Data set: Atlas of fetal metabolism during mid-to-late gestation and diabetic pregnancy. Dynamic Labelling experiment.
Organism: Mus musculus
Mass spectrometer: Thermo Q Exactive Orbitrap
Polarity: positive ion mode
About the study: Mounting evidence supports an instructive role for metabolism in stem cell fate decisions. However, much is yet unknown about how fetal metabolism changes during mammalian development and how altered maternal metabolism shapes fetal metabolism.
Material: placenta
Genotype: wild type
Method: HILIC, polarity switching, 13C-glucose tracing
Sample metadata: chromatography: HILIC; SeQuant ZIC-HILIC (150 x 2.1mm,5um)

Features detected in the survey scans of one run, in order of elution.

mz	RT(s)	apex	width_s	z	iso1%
185.1169	1505	3.2e3	144	-	-
427.0037	1505	2.6e3	90	-	-
300.1433	1505	2.6e3	28	-	-
396.8471	1505	2.2e3	24	-	-
112.1081	1509	3.7e4	93	1	7
393.4424	1509	3.6e3	100	-	-
141.1020	1509	3.4e3	127	-	-
112.1243	1512	4.7e3	48	-	-
327.3360	1512	3.5e3	124	-	-
261.1589	1512	2.7e3	52	-	-
101.0712	1512	2.3e3	76	-	-
128.9479	1516	3.0e4	103	-	-
112.0994	1516	5.5e3	48	-	-
133.1008	1516	2.7e3	38	-	-
200.2005	1516	2.4e3	38	-	-
319.8941	1516	2.3e3	41	-	-
242.1574	1519	3.5e3	216	-	-
244.1326	1519	3.2e3	223	-	-
530.4065	1519	2.6e3	31	-	-
128.9373	1522	5.1e3	62	-	-
510.3975	1522	2.8e3	38	-	-
204.1226	1522	2.2e3	35	-	-
95.0874	1526	2.7e3	45	-	-
129.1272	1526	2.5e3	38	-	-
168.9425	1529	4.2e3	41	-	-
127.0504	1529	3.1e3	93	-	-
213.0357	1529	2.8e3	27	-	-
149.0199	1529	2.5e3	34	-	-
404.4335	1533	4.3e3	223	-	-
552.3883	1533	3.7e3	213	-	-
283.1020	1533	2.3e3	48	-	-
212.0838	1536	7.0e3	45	-	-
194.0977	1536	3.6e3	82	-	-
110.1046	1536	2.8e3	45	-	-
392.2864	1536	2.5e3	24	-	-
581.8362	1540	3.6e3	45	-	-
249.1842	1540	2.8e3	21	-	-
848.7173	1543	3.2e3	55	-	-
396.8476	1543	2.7e3	24	-	-
138.0908	1543	2.6e3	17	-	-
187.1073	1547	3.5e3	59	-	-
659.7754	1547	3.1e3	38	-	-
181.0968	1547	2.9e3	79	-	-
126.0660	1547	2.8e3	31	-	-
297.1588	1547	2.7e3	89	-	-
112.1084	1550	3.6e4	69	-	-
279.1002	1550	2.8e3	45	-	-
537.1642	1550	2.3e3	69	-	-
128.9483	1554	3.7e4	86	-	-
230.2471	1554	2.1e4	38	1	14
573.9497	1554	4.1e3	172	-	-
123.9643	1554	4.0e3	254	-	-
251.1998	1554	2.8e3	28	-	-
183.1375	1554	2.4e3	38	-	-
258.2421	1557	3.2e3	59	-	-
990.7548	1557	2.5e3	48	-	-
877.7442	1557	2.5e3	21	-	-
128.8362	1557	2.1e3	28	-	-
141.1383	1560	3.7e3	137	-	-
150.1121	1560	3.4e3	158	-	-
141.1021	1560	2.9e3	37	-	-
605.3707	1560	2.5e3	52	-	-
87.0444	1560	2.3e3	34	-	-
130.9575	1564	3.9e4	69	-	-
665.8180	1564	2.8e3	34	-	-
214.1795	1564	2.6e3	76	-	-
815.7458	1567	3.3e3	51	-	-
165.1019	1567	3.1e3	38	-	-
133.0858	1567	2.9e3	38	-	-
140.0697	1567	2.5e3	58	-	-
130.0319	1567	2.2e3	58	-	-
104.0708	1571	3.9e4	117	-	-
101.0712	1571	2.9e3	75	-	-
88.0397	1571	2.1e3	24	-	-
128.9488	1574	4.2e4	69	-	-
113.1184	1574	7.1e3	217	-	-
128.9704	1574	5.5e3	58	-	-
711.7529	1574	4.5e3	117	-	-
204.1225	1574	3.0e3	48	-	-
968.7736	1577	3.9e3	62	-	-
393.4429	1577	3.8e3	51	-	-
128.9740	1577	2.5e3	44	-	-
185.1168	1577	2.1e3	51	-	-
950.7368	1581	3.7e3	65	-	-
93.0702	1581	3.2e3	161	-	-
274.9247	1584	4.5e3	48	-	-
128.9613	1587	1.1e4	30	-	-
112.1251	1587	5.3e3	96	-	-
507.9785	1587	4.8e3	137	-	-
572.8029	1587	4.3e3	51	-	-
623.8273	1587	4.3e3	68	-	-
398.8837	1587	4.0e3	38	-	-
866.7572	1587	3.9e3	75	-	-
910.7192	1587	3.9e3	52	-	-
412.3198	1587	3.7e3	31	-	-
157.0857	1587	3.4e3	62	-	-
707.8086	1587	3.2e3	27	-	-
255.2310	1587	3.2e3	93	-	-
198.1848	1587	3.0e3	182	-	-
283.1021	1591	3.1e3	31	-	-
